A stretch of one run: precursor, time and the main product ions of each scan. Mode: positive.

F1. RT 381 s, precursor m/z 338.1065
105.0338 <100%>
105.0563 <24%>
106.0352 <26%>
149.0612 <39%>
150.0598 <30%>
167.1036 <19%>
182.9907 <52%>
191.1398 <17%>
197.0150 <42%>
200.0023 <22%>
216.0551 <18%>
219.0137 <39%>
225.1229 <17%>
338.1034 <92%>

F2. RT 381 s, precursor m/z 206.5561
58.0765 <12%>
77.0349 <16%>
105.0336 <100%>
150.0665 <14%>
160.9845 <12%>
161.9931 <13%>
165.1009 <15%>
165.9907 <12%>
178.9994 <52%>
181.0408 <11%>
184.0060 <23%>
197.0088 <78%>
199.0148 <12%>
199.0528 <10%>

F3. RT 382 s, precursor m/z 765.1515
371.0795 <2%>
389.0861 <2%>
451.0342 <33%>
452.0368 <7%>
469.0451 <100%>
470.0500 <19%>
471.0448 <8%>

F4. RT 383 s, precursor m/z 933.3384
469.0381 <3%>
619.2225 <100%>
620.2265 <37%>
621.2178 <9%>
621.3660 <3%>
637.2327 <22%>
638.2352 <6%>
639.2308 <2%>
669.3375 <4%>
670.3342 <2%>

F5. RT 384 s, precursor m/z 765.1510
337.1012 <4%>
371.0798 <4%>
381.1331 <3%>
389.0860 <2%>
451.0343 <43%>
452.0396 <7%>
453.0349 <3%>
469.0463 <100%>
470.0492 <20%>
471.0443 <9%>
669.3311 <2%>

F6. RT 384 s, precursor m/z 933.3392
469.0595 <2%>
619.2233 <100%>
620.2249 <33%>
621.2310 <13%>
622.2242 <3%>
637.2343 <24%>
638.2379 <8%>
639.2377 <2%>
669.3229 <6%>
670.3439 <2%>

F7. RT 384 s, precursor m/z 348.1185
105.0344 <30%>
106.0384 <10%>
107.0874 <9%>
149.0594 <100%>
150.0608 <11%>
163.0716 <13%>
181.0341 <10%>
189.0348 <10%>
225.0619 <13%>
227.0526 <9%>
269.0912 <16%>
277.0883 <15%>
295.1071 <18%>
343.0224 <10%>

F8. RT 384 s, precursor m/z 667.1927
149.0598 <4%>
337.1029 <15%>
338.1089 <5%>
351.1217 <22%>
352.1256 <9%>
353.0763 <100%>
354.0784 <18%>
355.0762 <7%>
355.2132 <5%>
355.2805 <3%>
369.2023 <3%>
373.2239 <28%>
374.2238 <4%>
391.2336 <12%>

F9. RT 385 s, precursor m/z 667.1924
149.0593 <7%>
334.0972 <3%>
337.1030 <47%>
338.1118 <5%>
351.1194 <34%>
351.2099 <7%>
352.1212 <5%>
353.0763 <100%>
354.0788 <16%>
355.0783 <6%>
369.1925 <4%>
371.2128 <4%>
373.2263 <19%>
391.2356 <13%>

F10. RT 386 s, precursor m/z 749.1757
149.0591 <15%>
184.0743 <13%>
329.0868 <47%>
333.1644 <10%>
337.0973 <13%>
355.1019 <39%>
356.1002 <10%>
433.0739 <13%>
435.0577 <90%>
436.0588 <41%>
437.0588 <23%>
453.0686 <100%>
454.0693 <29%>
455.0708 <11%>

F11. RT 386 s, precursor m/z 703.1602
149.0588 <5%>
184.0720 <5%>
215.0211 <3%>
285.0617 <3%>
371.0762 <5%>
389.0439 <31%>
390.0502 <5%>
391.0424 <7%>
407.0549 <100%>
408.0568 <17%>
409.0524 <33%>
410.0584 <8%>
411.0527 <2%>
425.0556 <2%>

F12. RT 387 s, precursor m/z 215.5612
105.0329 <100%>
106.0420 <7%>
147.9814 <8%>
148.9808 <6%>
160.9896 <39%>
161.9919 <9%>
165.9929 <13%>
179.0021 <40%>
179.0644 <7%>
179.9707 <8%>
180.0057 <6%>
197.0114 <88%>
198.0182 <6%>
202.0159 <26%>

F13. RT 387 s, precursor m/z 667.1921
149.0605 <4%>
337.1025 <100%>
338.1076 <19%>
351.0827 <5%>
351.1211 <2%>
353.0758 <20%>
354.0824 <5%>
369.1954 <3%>
373.2243 <4%>
391.2366 <2%>

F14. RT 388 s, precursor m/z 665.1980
149.0591 <4%>
337.1029 <100%>
338.1068 <19%>
339.1127 <3%>
349.1974 <2%>
351.0828 <5%>
351.1157 <2%>
353.0773 <19%>
354.0811 <3%>
371.2090 <3%>
373.2255 <2%>

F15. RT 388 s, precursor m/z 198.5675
95.0897 <17%>
99.0432 <13%>
101.0236 <17%>
105.0333 <100%>
145.0194 <11%>
163.0242 <43%>
164.0227 <17%>
179.0021 <20%>
181.0314 <37%>
182.0362 <37%>
182.1136 <11%>
183.0294 <17%>
189.0428 <20%>
197.0135 <29%>

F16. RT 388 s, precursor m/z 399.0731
105.0336 <24%>
120.0915 <8%>
124.0324 <7%>
149.0590 <68%>
160.9981 <6%>
179.0011 <12%>
180.0003 <8%>
185.0633 <7%>
197.0130 <31%>
202.0179 <12%>
215.0217 <100%>
216.0247 <17%>
338.3149 <6%>
383.0895 <7%>

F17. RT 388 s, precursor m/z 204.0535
82.0633 <12%>
94.9811 <11%>
105.0343 <88%>
106.0385 <9%>
110.9545 <11%>
133.0666 <10%>
160.9884 <45%>
165.9910 <24%>
169.1398 <11%>
179.0010 <51%>
184.0030 <25%>
194.9671 <9%>
197.0112 <100%>
202.0139 <39%>

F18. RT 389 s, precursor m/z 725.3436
149.0589 <3%>
285.1151 <6%>
305.1249 <2%>
334.0930 <2%>
337.1032 <13%>
338.1067 <4%>
411.2342 <100%>
412.2329 <22%>
413.2409 <5%>
429.2300 <9%>

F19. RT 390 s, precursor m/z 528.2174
127.1109 <5%>
149.0586 <7%>
301.0940 <3%>
319.1060 <7%>
326.1034 <3%>
334.0920 <7%>
371.0726 <3%>
371.1606 <9%>
371.6605 <4%>
427.1992 <4%>
445.2061 <2%>
525.1705 <100%>
526.1735 <54%>

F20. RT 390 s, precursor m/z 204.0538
105.0348 <100%>
147.9874 <12%>
159.0854 <4%>
160.9875 <26%>
161.9976 <6%>
165.9936 <7%>
179.0014 <46%>
184.0123 <8%>
197.0106 <95%>
198.0131 <6%>
202.0162 <9%>

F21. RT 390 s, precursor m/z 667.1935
229.0737 <6%>
247.0844 <8%>
337.1025 <82%>
338.1071 <18%>
351.1170 <8%>
353.0763 <44%>
354.0823 <8%>
355.2135 <32%>
371.2104 <10%>
373.2234 <100%>
374.2245 <19%>
389.2179 <5%>
391.2359 <44%>
392.2362 <8%>

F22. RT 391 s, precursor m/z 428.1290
105.0321 <33%>
149.0593 <15%>
163.0273 <7%>
181.0399 <5%>
197.0141 <4%>
210.0514 <5%>
215.0211 <6%>
233.0304 <6%>
257.0745 <6%>
263.0430 <17%>
271.0703 <100%>
272.0760 <12%>
285.0662 <12%>
289.0579 <9%>

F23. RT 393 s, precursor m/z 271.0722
105.0334 <76%>
109.1019 <9%>
112.0891 <8%>
140.9979 <8%>
149.0100 <8%>
149.0606 <100%>
150.0641 <15%>
158.1926 <8%>
179.0034 <15%>
197.0096 <8%>
199.0474 <13%>
215.0191 <18%>
254.1061 <8%>
267.0506 <11%>

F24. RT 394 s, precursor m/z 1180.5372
337.1025 <61%>
503.2805 <41%>
564.3030 <47%>
623.3169 <50%>
683.3367 <100%>
684.3516 <41%>
743.3601 <90%>
983.4664 <68%>
984.4484 <38%>
1043.4728 <40%>
1044.4904 <46%>
1103.4862 <37%>
1103.5311 <34%>
1180.5342 <88%>

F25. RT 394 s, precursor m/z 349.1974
105.0333 <46%>
106.0351 <3%>
121.0288 <100%>
122.0304 <4%>
149.0595 <59%>
150.0630 <4%>
165.0541 <67%>
166.0552 <7%>
178.9997 <3%>
203.1440 <3%>
215.0219 <12%>
249.0414 <3%>
267.0551 <8%>
285.0548 <4%>

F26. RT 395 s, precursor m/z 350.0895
105.0333 <29%>
121.0291 <65%>
149.0591 <100%>
150.0666 <6%>
165.0549 <95%>
166.0548 <3%>
195.0083 <3%>
203.0032 <4%>
215.0207 <7%>
217.0968 <3%>
230.0711 <6%>
233.0784 <93%>
235.0512 <3%>
348.2891 <3%>

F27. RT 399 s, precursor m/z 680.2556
337.1040 <43%>
338.1066 <7%>
365.1345 <100%>
366.1358 <27%>
367.1400 <4%>

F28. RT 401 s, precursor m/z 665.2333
337.1037 <70%>
338.1064 <13%>
351.1190 <100%>
352.1219 <21%>
353.1245 <6%>

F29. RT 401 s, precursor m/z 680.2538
337.1026 <35%>
338.1048 <10%>
351.1195 <36%>
352.1227 <7%>
353.1296 <2%>
365.1341 <100%>
366.1382 <23%>
367.1437 <2%>

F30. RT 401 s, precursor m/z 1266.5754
337.1039 <47%>
409.2556 <21%>
506.4646 <20%>
649.3335 <27%>
709.3382 <18%>
710.3510 <20%>
769.3936 <25%>
829.4007 <52%>
1069.4860 <24%>
1070.4943 <22%>
1130.4857 <18%>
1189.5468 <45%>
1190.5531 <29%>
1266.5865 <100%>

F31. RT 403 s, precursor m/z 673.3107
149.0586 <4%>
163.0749 <9%>
289.1174 <5%>
345.1789 <100%>
346.1836 <15%>
347.1807 <3%>
351.1190 <17%>
352.1201 <3%>

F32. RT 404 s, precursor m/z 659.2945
149.0583 <14%>
163.0744 <7%>
289.1161 <7%>
323.1985 <3%>
335.1261 <3%>
337.1037 <14%>
338.1050 <3%>
345.1786 <100%>
346.1797 <16%>
351.1200 <6%>

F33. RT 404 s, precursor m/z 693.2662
89.0607 <2%>
133.0845 <2%>
177.1045 <2%>
337.1041 <4%>
351.1200 <59%>
352.1195 <12%>
365.1347 <100%>
366.1374 <20%>
367.1391 <3%>
690.7836 <2%>
691.4288 <2%>

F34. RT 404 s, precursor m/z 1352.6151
235.1384 <37%>
337.1094 <98%>
477.2781 <36%>
555.3024 <40%>
615.3279 <35%>
721.9141 <30%>
736.3707 <27%>
795.3727 <40%>
855.4143 <52%>
856.4197 <48%>
915.4451 <65%>
976.4600 <67%>
1275.5505 <51%>
1352.6086 <100%>

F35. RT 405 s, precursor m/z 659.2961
149.0601 <12%>
150.0634 <3%>
163.0774 <5%>
221.1383 <3%>
233.0572 <2%>
283.1810 <4%>
289.1165 <6%>
333.2005 <3%>
337.1005 <12%>
338.1039 <4%>
345.1787 <100%>
346.1808 <17%>
347.1889 <4%>
351.1193 <10%>

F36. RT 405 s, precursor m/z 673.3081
89.0586 <8%>
121.0636 <7%>
133.0854 <25%>
149.0596 <14%>
163.0739 <37%>
177.1088 <9%>
291.2266 <10%>
323.1945 <8%>
345.1815 <100%>
346.1834 <25%>
351.1153 <22%>
365.1395 <12%>
451.2304 <7%>
657.3816 <8%>

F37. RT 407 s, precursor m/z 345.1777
91.0564 <10%>
105.0334 <100%>
106.0372 <7%>
106.0782 <7%>
109.0659 <5%>
119.0491 <44%>
149.0604 <39%>
150.0650 <6%>
163.0735 <49%>
215.0181 <8%>
215.1536 <6%>
249.0500 <6%>
267.0959 <8%>
311.1832 <10%>

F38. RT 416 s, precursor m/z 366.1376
105.0339 <100%>
106.0397 <19%>
120.0297 <17%>
144.9798 <13%>
171.1164 <12%>
179.0266 <13%>
201.0040 <18%>
207.1613 <18%>
219.0128 <13%>
226.1290 <18%>
227.1638 <12%>
284.1602 <17%>
327.1889 <13%>
366.1379 <90%>

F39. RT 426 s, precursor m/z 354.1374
105.0336 <100%>
106.0369 <10%>
145.0645 <5%>
163.0750 <50%>
164.0772 <7%>
181.0343 <5%>
199.0444 <15%>
200.0470 <5%>
239.0764 <4%>
279.1060 <2%>
303.0721 <9%>
325.0945 <3%>
343.1010 <8%>
344.1071 <3%>

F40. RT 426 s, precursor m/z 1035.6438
133.0861 <3%>
177.1109 <4%>
291.2298 <3%>
691.3134 <52%>
692.3162 <33%>
693.3135 <20%>
694.3162 <5%>
709.3222 <8%>
710.3282 <7%>
711.3246 <4%>
1031.6943 <14%>
1032.7015 <9%>
1033.7057 <4%>
1035.6436 <100%>

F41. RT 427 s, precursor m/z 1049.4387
365.1331 <2%>
707.2913 <100%>
708.2939 <43%>
709.2934 <14%>
710.2919 <4%>
725.3010 <13%>
726.3039 <6%>
727.3111 <2%>

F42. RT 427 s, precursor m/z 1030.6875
133.0859 <28%>
177.1127 <20%>
221.1353 <10%>
291.2293 <10%>
309.1947 <7%>
335.2607 <10%>
343.2205 <12%>
365.1346 <21%>
691.3133 <100%>
692.3156 <36%>
693.3220 <13%>
709.3282 <18%>
1013.6583 <9%>
1030.6895 <80%>

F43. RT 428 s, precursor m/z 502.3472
121.0639 <68%>
133.0852 <89%>
147.0804 <27%>
149.0942 <27%>
163.0753 <72%>
165.0895 <55%>
177.1140 <53%>
209.1214 <27%>
247.2081 <53%>
291.2262 <26%>
365.1362 <26%>
487.1142 <33%>
487.1534 <100%>
488.1603 <32%>

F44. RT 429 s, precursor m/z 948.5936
133.0878 <4%>
266.1678 <3%>
365.1344 <6%>
427.3598 <3%>
615.7774 <3%>
645.2648 <3%>
675.1941 <3%>
675.2872 <7%>
675.7765 <5%>
705.7975 <3%>
741.3118 <3%>
778.9771 <3%>
945.6550 <4%>
948.5928 <100%>

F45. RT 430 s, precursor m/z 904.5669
133.0831 <6%>
163.0760 <3%>
177.1163 <3%>
362.1662 <3%>
365.1310 <5%>
366.1339 <3%>
482.7122 <3%>
561.3451 <4%>
564.2822 <5%>
632.2799 <4%>
632.7658 <4%>
873.3467 <3%>
900.6129 <3%>
904.5677 <100%>

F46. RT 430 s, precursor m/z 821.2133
133.0844 <5%>
163.0754 <4%>
177.1115 <5%>
357.0274 <4%>
365.1330 <14%>
375.0392 <11%>
479.0671 <31%>
480.0692 <11%>
481.0592 <4%>
497.0776 <100%>
498.0826 <19%>
499.0808 <4%>
817.5151 <7%>
818.5320 <3%>

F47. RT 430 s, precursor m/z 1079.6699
133.0897 <6%>
174.0953 <6%>
175.0954 <9%>
177.1127 <7%>
309.1292 <6%>
366.1413 <6%>
367.1461 <10%>
733.3956 <6%>
737.3138 <8%>
738.3223 <7%>
739.3013 <8%>
1075.7070 <13%>
1076.7106 <6%>
1079.6685 <100%>

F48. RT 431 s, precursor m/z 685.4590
133.0845 <87%>
163.0697 <32%>
175.0951 <23%>
177.1113 <83%>
221.1366 <33%>
261.2220 <38%>
305.2492 <52%>
341.2635 <100%>
342.2641 <29%>
362.1272 <26%>
365.1349 <43%>
366.1398 <23%>
451.2270 <18%>
683.4335 <82%>

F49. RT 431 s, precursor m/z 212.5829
48.9281 <6%>
105.0331 <95%>
106.0372 <15%>
149.0599 <25%>
163.0249 <23%>
173.0188 <7%>
181.0326 <22%>
182.0339 <9%>
184.0011 <10%>
198.0658 <7%>
199.0448 <100%>
200.0453 <25%>
201.0383 <7%>
202.0182 <7%>

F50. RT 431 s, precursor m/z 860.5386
133.0842 <10%>
167.0848 <4%>
177.1104 <4%>
292.2354 <3%>
365.1312 <10%>
366.1320 <3%>
459.2903 <3%>
514.3147 <3%>
516.1729 <3%>
517.2613 <6%>
517.3132 <4%>
562.7292 <3%>
612.2885 <3%>
860.5408 <100%>

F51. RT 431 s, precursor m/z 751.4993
89.0584 <11%>
133.0848 <21%>
163.0766 <24%>
177.1126 <33%>
221.1378 <15%>
261.2168 <15%>
305.2474 <28%>
365.1334 <33%>
409.1652 <11%>
411.1261 <100%>
412.1301 <41%>
413.1277 <29%>
749.5003 <22%>
751.5076 <69%>

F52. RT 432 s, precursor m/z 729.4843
133.0856 <34%>
177.1126 <46%>
219.1199 <11%>
221.1363 <19%>
239.1484 <11%>
261.2200 <23%>
305.2466 <34%>
365.1299 <27%>
383.1113 <17%>
384.1060 <14%>
451.2236 <12%>
721.4688 <11%>
727.4583 <100%>
729.4736 <35%>

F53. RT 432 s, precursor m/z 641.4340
89.0603 <21%>
133.0854 <100%>
163.0738 <21%>
165.0902 <21%>
166.0847 <17%>
177.1119 <89%>
221.1358 <28%>
261.2192 <33%>
305.2467 <28%>
306.2494 <22%>
309.1932 <16%>
365.1375 <39%>
627.4599 <19%>
639.4042 <43%>

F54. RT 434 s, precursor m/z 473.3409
89.0575 <2%>
105.0367 <4%>
133.0867 <3%>
163.0732 <4%>
165.0963 <1%>
181.0995 <2%>
203.0889 <2%>
215.0227 <1%>
289.1575 <2%>
306.1864 <2%>
365.1433 <2%>
419.2224 <1%>
429.2295 <2%>
473.3425 <100%>

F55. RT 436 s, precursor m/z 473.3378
125.0947 <4%>
133.0835 <4%>
159.1167 <4%>
177.1124 <5%>
273.1025 <4%>
277.0935 <6%>
333.1862 <6%>
399.1092 <4%>
419.2307 <3%>
421.2385 <4%>
430.2172 <4%>
443.2789 <4%>
450.7788 <3%>
473.3447 <100%>

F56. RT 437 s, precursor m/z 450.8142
99.1132 <17%>
105.0333 <51%>
133.0864 <100%>
149.0592 <37%>
177.1088 <26%>
187.1443 <20%>
221.1434 <21%>
235.0771 <20%>
239.0682 <28%>
240.1127 <19%>
241.2123 <36%>
289.1633 <43%>
337.2073 <25%>
375.1953 <24%>

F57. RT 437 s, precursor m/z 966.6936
87.0447 <12%>
133.0848 <53%>
175.0938 <15%>
175.1341 <24%>
177.1121 <32%>
221.1367 <13%>
265.1686 <13%>
310.1781 <13%>
365.1389 <29%>
399.2226 <24%>
519.2640 <13%>
949.6850 <20%>
964.6901 <17%>
966.6946 <100%>

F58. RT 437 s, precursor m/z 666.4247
133.0860 <16%>
177.1130 <8%>
210.1143 <5%>
261.2136 <5%>
305.2478 <8%>
325.1946 <5%>
365.1345 <100%>
366.1383 <26%>
367.1441 <5%>
645.3626 <6%>
663.3714 <14%>
663.4603 <61%>
664.3799 <14%>
664.4619 <27%>

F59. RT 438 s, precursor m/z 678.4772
247.2053 <2%>
291.2290 <3%>
337.1037 <32%>
338.1083 <6%>
365.1345 <100%>
366.1379 <20%>
367.1413 <4%>

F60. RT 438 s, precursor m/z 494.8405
89.0611 <25%>
133.0847 <100%>
166.0906 <20%>
175.0966 <15%>
177.1130 <66%>
178.1201 <16%>
221.1375 <44%>
241.2141 <73%>
242.2214 <23%>
271.2640 <17%>
365.1355 <35%>
463.2551 <16%>
492.3002 <29%>
492.7874 <17%>

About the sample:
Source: Homo sapiens
Instrument: maXis
Study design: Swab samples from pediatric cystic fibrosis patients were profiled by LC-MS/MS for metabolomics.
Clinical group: pediatric cystic fibrosis
Method: maXis LC-MS/MS
Data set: Pediatric CF samples
Tags: Cystic fibrosis, pediatric
